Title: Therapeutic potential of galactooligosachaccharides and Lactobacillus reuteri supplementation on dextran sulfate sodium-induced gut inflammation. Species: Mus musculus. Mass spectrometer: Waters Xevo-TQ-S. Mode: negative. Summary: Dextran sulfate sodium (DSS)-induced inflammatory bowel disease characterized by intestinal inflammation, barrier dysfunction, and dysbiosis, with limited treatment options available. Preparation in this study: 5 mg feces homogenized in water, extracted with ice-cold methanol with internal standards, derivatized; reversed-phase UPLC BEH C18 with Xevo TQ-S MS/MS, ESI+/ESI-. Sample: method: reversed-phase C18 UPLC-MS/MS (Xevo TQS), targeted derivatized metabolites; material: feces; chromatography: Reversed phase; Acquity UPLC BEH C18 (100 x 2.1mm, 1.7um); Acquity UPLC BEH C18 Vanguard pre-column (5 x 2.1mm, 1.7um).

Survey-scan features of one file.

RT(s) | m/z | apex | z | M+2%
266 | 223.900 | 3.5e3 | - | -
266 | 316.010 | 4.6e3 | - | -
268 | 222.000 | 4.0e4 | - | -
268 | 252.000 | 8.9e3 | - | -
269 | 316.020 | 5.0e3 | - | -
272 | 223.900 | 1.3e4 | - | -
272 | 222.000 | 1.8e4 | - | -
275 | 223.900 | 9.6e3 | - | -
276 | 316.010 | 4.9e4 | - | -
277 | 316.020 | 1.0e5 | - | -
279 | 222.000 | 3.1e4 | - | -
280 | 223.900 | 8.0e4 | - | -
281 | 252.000 | 3.9e4 | - | -
286 | 222.000 | 4.1e4 | - | -
287 | 316.020 | 8.1e3 | - | -
291 | 223.900 | 1.6e4 | - | -
